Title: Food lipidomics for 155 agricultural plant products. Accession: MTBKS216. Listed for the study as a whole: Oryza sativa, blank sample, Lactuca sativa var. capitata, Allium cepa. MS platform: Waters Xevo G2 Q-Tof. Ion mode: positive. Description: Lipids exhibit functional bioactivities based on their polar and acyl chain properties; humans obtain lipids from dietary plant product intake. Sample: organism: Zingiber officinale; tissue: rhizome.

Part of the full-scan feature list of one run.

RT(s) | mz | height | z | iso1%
152 | 688.478 | 8.8e2 | - | -
152 | 401.298 | 7.5e2 | - | -
152 | 159.119 | 7.4e2 | - | -
152 | 686.486 | 7.1e2 | - | -
152 | 169.135 | 5.3e2 | - | -
152 | 178.058 | 5.3e2 | - | -
152 | 746.484 | 4.6e2 | - | -
152 | 151.075 | 4.3e2 | - | -
152 | 615.429 | 4.1e2 | - | -
152 | 153.129 | 3.6e2 | - | -
152 | 187.147 | 3.3e2 | - | -
154 | 347.250 | 7.8e2 | - | -
154 | 276.168 | 7.4e2 | - | -
154 | 605.413 | 7.1e2 | - | -
154 | 119.086 | 6.9e2 | - | -
154 | 147.930 | 5.2e2 | - | -
156 | 191.179 | 1.0e3 | - | -
156 | 663.420 | 9.7e2 | - | -
156 | 602.414 | 6.1e2 | - | -
156 | 436.343 | 4.6e2 | - | -
156 | 345.312 | 4.0e2 | - | -
157 | 416.260 | 1.7e3 | - | -
157 | 370.275 | 5.3e2 | - | -
157 | 109.104 | 3.3e2 | - | -
158 | 385.285 | 6.7e2 | - | -
158 | 653.454 | 6.2e2 | - | -
158 | 544.400 | 4.3e2 | - | -
159 | 553.398 | 1.9e3 | - | -
159 | 333.243 | 9.2e2 | - | -
159 | 472.300 | 8.3e2 | - | -
159 | 378.266 | 8.2e2 | - | -
159 | 474.370 | 7.5e2 | - | -
159 | 119.089 | 4.7e2 | - | -
161 | 430.303 | 1.8e3 | - | -
161 | 147.118 | 8.0e2 | - | -
161 | 163.148 | 7.9e2 | - | -
161 | 393.276 | 6.1e2 | - | -
161 | 561.401 | 5.8e2 | - | -
161 | 498.363 | 5.8e2 | - | -
161 | 582.425 | 5.4e2 | - | -
161 | 701.517 | 4.5e2 | - | -
161 | 659.431 | 3.3e2 | - | -
162 | 583.413 | 1.3e3 | - | -
162 | 149.132 | 7.1e2 | - | -
162 | 304.234 | 6.2e2 | - | -
162 | 572.420 | 5.3e2 | - | -
162 | 632.444 | 5.0e2 | - | -
162 | 474.346 | 4.2e2 | - | -
162 | 596.442 | 3.9e2 | - | -
162 | 671.469 | 3.8e2 | - | -
163 | 580.411 | 1.9e3 | - | -
163 | 655.460 | 1.4e3 | - | -
163 | 609.415 | 1.3e3 | - | -
163 | 604.429 | 7.1e2 | - | -
163 | 191.107 | 6.8e2 | - | -
163 | 175.150 | 4.9e2 | - | -
163 | 188.955 | 4.7e2 | - | -
165 | 619.388 | 1.5e3 | - | -
165 | 291.156 | 1.4e3 | - | -
165 | 295.190 | 1.1e3 | - | -
165 | 658.465 | 1.1e3 | - | -
165 | 279.187 | 8.5e2 | - | -
165 | 465.335 | 7.4e2 | - | -
165 | 513.370 | 4.8e2 | - | -
165 | 591.388 | 1.9e3 | - | -
165 | 153.128 | 1.9e3 | - | -
165 | 163.075 | 1.7e3 | - | -
165 | 528.401 | 1.3e3 | - | -
165 | 453.335 | 9.1e2 | - | -
165 | 505.326 | 8.4e2 | - | -
165 | 433.329 | 6.3e2 | - | -
165 | 588.423 | 5.6e2 | - | -
165 | 617.451 | 5.0e2 | - | -
165 | 386.275 | 4.6e2 | - | -
165 | 570.419 | 4.6e2 | - | -
166 | 618.437 | 1.3e3 | - | -
166 | 543.416 | 9.8e2 | - | -
166 | 570.399 | 9.4e2 | - | -
166 | 649.456 | 8.0e2 | - | -
166 | 344.256 | 7.4e2 | - | -
166 | 594.421 | 4.9e2 | - | -
166 | 369.283 | 4.8e2 | - | -
166 | 688.507 | 3.9e2 | - | -
166 | 686.501 | 3.8e2 | - | -
167 | 616.474 | 6.6e2 | - | -
167 | 189.160 | 6.3e2 | - | -
167 | 686.477 | 5.6e2 | - | -
167 | 171.152 | 3.4e2 | - | -
168 | 663.451 | 8.3e2 | - | -
168 | 665.483 | 5.3e2 | - | -
168 | 581.418 | 4.1e2 | - | -
169 | 399.310 | 1.6e3 | - | -
169 | 514.391 | 1.5e3 | 1 | 49
169 | 271.242 | 1.3e3 | - | -
169 | 356.294 | 1.1e3 | - | -
169 | 215.183 | 6.7e2 | - | -
169 | 433.283 | 5.9e2 | - | -
169 | 191.181 | 3.9e2 | - | -
170 | 595.400 | 9.5e2 | - | -
170 | 218.200 | 8.1e2 | - | -
170 | 496.344 | 7.3e2 | - | -
170 | 149.132 | 6.4e2 | - | -
170 | 147.929 | 5.4e2 | - | -
170 | 370.276 | 4.7e2 | - | -
170 | 690.490 | 3.9e2 | - | -
170 | 672.487 | 1.2e3 | - | -
170 | 686.490 | 1.1e3 | - | -
170 | 726.504 | 9.8e2 | - | -
170 | 664.441 | 5.3e2 | - | -
170 | 616.453 | 5.1e2 | - | -
170 | 766.533 | 4.1e2 | - | -
170 | 271.204 | 3.8e2 | - | -
172 | 275.235 | 1.7e3 | - | -
172 | 362.275 | 1.6e3 | - | -
172 | 321.239 | 1.4e3 | - | -
172 | 189.164 | 1.2e3 | - | -
172 | 574.408 | 9.9e2 | - | -
172 | 625.442 | 7.2e2 | - | -
172 | 163.149 | 7.0e2 | - | -
172 | 621.435 | 7.0e2 | - | -
172 | 123.119 | 6.0e2 | - | -
172 | 511.340 | 5.9e2 | - | -
172 | 553.397 | 5.7e2 | - | -
172 | 640.459 | 5.5e2 | - | -
172 | 479.351 | 5.2e2 | - | -
172 | 289.248 | 4.3e2 | - | -
172 | 597.403 | 3.9e2 | - | -
172 | 766.511 | 3.6e2 | - | -
174 | 691.451 | 1.9e3 | 1 | 59
174 | 653.473 | 1.9e3 | - | -
174 | 657.488 | 1.6e3 | - | -
174 | 487.293 | 1.3e3 | - | -
174 | 633.443 | 1.3e3 | 1 | 52
174 | 255.210 | 1.1e3 | - | -
174 | 161.134 | 7.7e2 | - | -
174 | 662.448 | 5.0e2 | - | -
174 | 422.317 | 4.9e2 | - | -
174 | 205.195 | 3.5e2 | - | -
175 | 728.508 | 1.7e3 | - | -
175 | 541.390 | 6.7e2 | - | -
175 | 555.409 | 5.8e2 | - | -
175 | 147.114 | 5.4e2 | - | -
175 | 713.490 | 4.0e2 | - | -
175 | 713.516 | 3.9e2 | - | -
175 | 774.547 | 3.7e2 | - | -
176 | 153.129 | 6.8e2 | - | -
176 | 595.388 | 5.8e2 | - | -
176 | 431.317 | 5.6e2 | - | -
176 | 589.409 | 5.4e2 | - | -
176 | 133.103 | 5.2e2 | - | -
177 | 661.446 | 1.2e3 | - | -
177 | 712.498 | 6.4e2 | - | -
177 | 570.427 | 3.6e2 | - | -
177 | 204.185 | 8.1e2 | - | -
177 | 632.450 | 7.9e2 | - | -
177 | 580.398 | 6.9e2 | - | -
177 | 621.464 | 5.8e2 | - | -
177 | 524.366 | 4.9e2 | - | -
177 | 622.462 | 4.9e2 | - | -
177 | 710.563 | 4.5e2 | - | -
178 | 300.232 | 1.5e3 | - | -
178 | 321.248 | 6.8e2 | - | -
178 | 406.308 | 5.4e2 | - | -
178 | 375.244 | 5.2e2 | - | -
178 | 711.459 | 4.7e2 | - | -
178 | 516.403 | 4.7e2 | - | -
178 | 681.480 | 3.7e2 | - | -
178 | 663.463 | 1.0e3 | 1 | 59
178 | 496.354 | 9.7e2 | - | -
178 | 344.260 | 6.4e2 | - | -
178 | 423.362 | 5.2e2 | - | -
178 | 774.529 | 5.2e2 | - | -
179 | 528.364 | 9.0e2 | - | -
179 | 321.203 | 8.8e2 | - | -
179 | 603.429 | 8.3e2 | - | -
179 | 611.465 | 8.0e2 | - | -
179 | 321.242 | 6.7e2 | - | -
179 | 648.469 | 4.9e2 | - | -
179 | 558.414 | 4.9e2 | - | -
179 | 604.444 | 4.6e2 | - | -
179 | 813.511 | 4.1e2 | - | -
179 | 292.163 | 3.8e2 | - | -
179 | 219.175 | 1.4e3 | - | -
179 | 526.354 | 1.3e3 | - | -
179 | 641.467 | 9.5e2 | - | -
179 | 714.528 | 7.6e2 | - | -
179 | 677.475 | 4.3e2 | - | -
179 | 169.137 | 3.8e2 | - | -
179 | 642.471 | 1.0e3 | - | -
179 | 207.170 | 8.9e2 | - | -
179 | 653.463 | 8.0e2 | - | -
179 | 808.546 | 6.5e2 | - | -
179 | 684.475 | 6.1e2 | - | -
179 | 171.149 | 4.8e2 | - | -
179 | 288.238 | 3.7e2 | - | -
179 | 269.229 | 1.1e3 | - | -
179 | 657.477 | 1.1e3 | - | -
179 | 271.240 | 1.0e3 | - | -
179 | 686.505 | 1.0e3 | - | -
179 | 728.537 | 9.8e2 | - | -
